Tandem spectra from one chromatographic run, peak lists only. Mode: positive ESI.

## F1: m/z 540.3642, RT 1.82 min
Ion m/z      Int.
540.3613     100
482.3611     27
505.4240     20
523.4284     10
184.0751     7
487.4193     5
522.3628     4
104.1053     4
469.3973     3
459.4215     2
480.3180     2
327.2025     2
480.1601     2
389.3475     1
451.4033     1
523.2726     1
133.0835     1
481.3463     1
403.3344     1
480.3523     1
320.2270     1
499.1851     1
522.3455     1
361.3262     1
258.1136     1
343.2787     1
469.3747     1
279.2379     1

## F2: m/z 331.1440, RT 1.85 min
Ion m/z      Int.
235.1478     100
220.1249     72
331.1461     17
205.0993     8
313.1358     8
286.2736     6
223.1459     5
314.1482     5
314.2590     5
149.0232     4
281.1103     3
91.0560      3
206.0919     3
150.0240     3
98.9844      2
237.1597     2
219.1219     2

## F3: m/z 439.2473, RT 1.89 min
Ion m/z      Int.
319.1947     100
439.2477     59
379.2164     19
135.0808     6
263.1282     5
207.1019     4
320.1972     2
422.3542     2
133.0659     2

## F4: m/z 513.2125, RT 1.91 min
Ion m/z      Int.
457.1503     100
513.2146     42
495.3564     6
184.0719     6
186.0772     4
185.0754     3
496.4094     3
104.1079     2

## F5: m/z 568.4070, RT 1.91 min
Ion m/z      Int.
510.3557     100
568.4093     17
184.0731     11
492.3422     6
104.1075     2

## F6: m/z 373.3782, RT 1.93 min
Ion m/z      Int.
88.1136      100
373.3818     47
338.3174     4
88.0762      3
134.0689     2
206.1230     2

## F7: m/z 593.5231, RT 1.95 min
Ion m/z      Int.
308.2564     100
593.5224     33
558.4630     4
510.3546     2

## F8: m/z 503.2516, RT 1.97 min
Ion m/z      Int.
503.2560     100
447.1959     51
313.1206     33
227.0475     8
171.1140     6
175.0149     5
435.1683     5
257.0511     5
283.1087     4
83.0521      4
369.1819     4
133.0658     3
88.1134      3
486.2917     3
467.3997     2
231.0822     2
485.3958     2
133.1035     1
501.6938     1
119.0817     1
129.0677     1
229.0056     1
421.2419     1
183.0506     1
444.2405     1
134.1080     1
485.3787     1
444.2693     1

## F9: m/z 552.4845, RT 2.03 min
Ion m/z      Int.
511.2001     100
455.1369     92
552.4834     29
535.2906     14
496.3397     13
88.1124      9
184.0731     3
119.0862     3

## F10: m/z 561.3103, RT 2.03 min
Ion m/z      Int.
561.3094     100
59.0638      10
543.4199     3
281.1708     3
395.1052     1
501.1207     1
544.4314     1
244.9943     1
311.3416     1
283.2633     1
532.3251     1
374.3170     1

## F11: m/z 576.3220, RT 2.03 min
Ion m/z      Int.
576.3224     100
88.1138      44
531.2734     31
119.0864     12
397.2021     4
263.1280     4
133.0650     2
411.1801     2
307.1178     2
433.1536     1
574.4901     1

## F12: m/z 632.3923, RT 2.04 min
Ion m/z      Int.
632.3920     100
102.1283     37
533.2768     4
101.1091     2
100.1124     1
119.0845     1
143.1536     1
532.2709     1

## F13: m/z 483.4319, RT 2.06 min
Ion m/z      Int.
283.1747     100
284.1783     99
466.3810     63
133.0857     31
89.0609      21
177.1117     16
134.0894     11
178.1146     7
90.0637      4
239.1477     4
195.1244     4
240.1531     3
481.8746     2

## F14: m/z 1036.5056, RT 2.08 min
Ion m/z      Int.
531.2729     100
548.2989     43
1036.5074    33
397.2009     6
119.0855     3
411.1785     3

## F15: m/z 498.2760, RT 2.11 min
Ion m/z      Int.
498.2752     100
88.1134      79
378.2021     17
457.3224     14
372.9767     13
438.1312     8
328.3289     6
444.3947     6
377.1932     6
184.0766     5
481.3612     4
463.3683     3
438.3227     3
395.1978     3
319.2321     2
319.2648     2
435.3830     2
271.1642     2

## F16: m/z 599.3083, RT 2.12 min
Ion m/z      Int.
599.3071     100
531.2764     56
219.1739     14
119.0861     13
69.0466      9
397.1979     8
470.2254     7
111.0908     6
411.1783     4
263.1265     4
526.2902     3
539.2775     3
133.0678     3
511.1938     2
539.3046     2
581.4583     2
307.1129     2
582.2513     2
343.2197     2
597.3858     2
581.4236     2
581.4421     1
581.5018     1
343.1952     1
163.1117     1
455.1349     1
235.1450     1

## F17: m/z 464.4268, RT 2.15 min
Ion m/z      Int.
464.4318     100
88.1137      75
171.1379     48
292.2989     20
446.3084     18
447.3410     14
310.3120     13
411.3329     6
390.2790     4
401.3361     4
429.3495     3
383.3267     3
287.2027     3
447.3759     3
429.3289     3
223.1715     2
109.0986     2
303.1750     2

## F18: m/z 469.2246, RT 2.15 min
Ion m/z      Int.
416.3603     100
434.3744     80
469.2314     58
452.3838     54
59.0639      39
415.3660     25
451.3915     25
433.3689     22
392.3599     21
406.3761     21
199.1717     18
310.1668     17
409.2531     14
451.3650     14
284.1844     13
283.1693     12
167.0833     10
368.1341     8
292.2383     7
423.3860     7
342.2956     6
240.2354     5
405.3571     5
227.2040     5
398.3433     5
391.3907     5
81.0702      5
179.1403     5

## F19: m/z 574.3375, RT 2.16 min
Ion m/z      Int.
574.3433     100
557.2932     31
88.1138      15
487.2364     12
454.1868     11
514.3290     10
184.0725     8
556.3604     7
533.1743     6
119.0874     5
421.2211     4
539.2797     4
403.1873     4
539.3863     4
171.0500     3
423.2169     3
281.0675     3
492.3440     3
421.1931     3
556.4669     2
271.1427     2
405.2293     2
542.3837     2
533.1441     2
318.1915     2
496.3849     2
104.1095     2
460.3570     2

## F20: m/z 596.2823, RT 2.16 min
Ion m/z      Int.
596.2859     100
578.4796     29
536.2808     19
561.4769     18
537.2949     12
88.1127      11
536.4496     9
560.4686     8
537.3167     8
579.5009     8
299.1872     6
406.3734     6
511.2191     5
559.4708     5
555.4452     5
560.4942     4
538.3859     4
392.3602     4
217.1083     4
265.2073     3
561.2415     3
561.4187     3
280.2175     3
377.0960     3
542.4758     3
328.3260     3
436.3503     3
402.2218     3

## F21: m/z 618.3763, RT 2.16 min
Ion m/z      Int.
618.3777     100
88.1139      46
531.2747     3
558.4450     1
616.4008     1

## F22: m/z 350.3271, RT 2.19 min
Ion m/z      Int.
151.0967     100
333.2994     39
89.0606      23
133.0854     9

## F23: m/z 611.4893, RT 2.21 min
Ion m/z      Int.
551.4343     100
295.1945     98
524.3723     16
576.4664     5
553.2527     4
501.2847     4
594.4818     3
558.4622     3
184.0727     3
355.2115     3
313.2053     3

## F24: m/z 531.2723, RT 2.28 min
Ion m/z      Int.
531.2741     100
119.0860     41
472.3089     13
397.1983     11
133.0648     9
411.1788     6
263.1283     6
235.1470     4
307.1189     3
471.3041     2
279.1257     2
342.3083     2
380.1954     2
104.1068     1
243.1017     1
135.0794     1
237.1640     1
261.1132     1
117.0721     1
428.2860     1
91.0557      1
217.1245     1

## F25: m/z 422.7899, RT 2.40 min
Ion m/z      Int.
422.7931     100
321.2103     74
322.2140     56
323.2227     29
184.0735     17
240.1003     10
282.1672     9
296.0598     8
162.9478     6
112.9930     6
192.9587     6
382.2427     5
104.1091     4
381.2366     3
381.2251     3
236.9907     3
280.7716     3
184.0615     2
181.0266     2
136.9298     2
405.3008     2
382.2723     2
224.1088     2
86.0990      2
135.0775     2
222.0294     2
363.2358     2

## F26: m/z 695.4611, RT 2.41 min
Ion m/z      Int.
695.4611     100
554.3345     43
580.5385     23
554.8340     12
635.4498     10
104.1081     5
605.1929     4
562.3080     3
635.2615     3
635.3102     2
262.0771     2
659.4744     2
184.0729     2
506.2927     2
546.3412     2
664.2570     1
413.2575     1
524.3690     1
661.2197     1
610.3113     1
487.2769     1
413.2776     1
59.0641      1
412.1858     1
295.1807     1
636.2092     1
594.3439     1

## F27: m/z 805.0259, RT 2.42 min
Ion m/z      Int.
805.0269     100
522.3201     23
546.3462     7
543.3466     6
491.7938     5
685.4387     5
685.4661     4
500.8008     4
745.3838     4
487.2683     4
506.3547     3
744.5135     3
184.0750     3
521.2643     3
745.4766     2
459.2120     2
543.8331     2
522.2686     2
463.2267     2
664.3912     2
522.8309     2
104.1068     2
525.3793     1
522.8009     1
745.4284     1
547.3624     1
723.4279     1
701.4803     1

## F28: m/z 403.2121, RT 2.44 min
Ion m/z      Int.
403.2143     100
321.2091     34
343.2026     10
185.0807     8
129.0186     5
361.2103     5
329.1585     4
362.2412     4
118.0869     4
314.3101     3
259.1665     3
269.1350     3
273.0957     2
286.3182     2
259.1488     2
340.3108     2
139.0077     1
157.0129     1
286.3119     1
386.3185     1
217.0332     1
325.2127     1
320.1850     1
284.1384     1
133.0666     1
138.9979     1
203.0837     1
175.1510     1

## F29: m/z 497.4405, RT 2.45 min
Ion m/z      Int.
283.1759     100
284.1793     90
480.3975     55
133.0864     29
89.0616      20
177.1119     13
134.0900     9
178.1150     6
195.1217     4
239.1498     4
90.0643      3
240.1517     2

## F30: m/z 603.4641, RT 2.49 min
Ion m/z      Int.
321.2101     100
603.4642     99

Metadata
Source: Homo sapiens
Method: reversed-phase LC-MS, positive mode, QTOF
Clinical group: scleroderma with PAH
Material: plasma
Treatment: peak exercise
Study: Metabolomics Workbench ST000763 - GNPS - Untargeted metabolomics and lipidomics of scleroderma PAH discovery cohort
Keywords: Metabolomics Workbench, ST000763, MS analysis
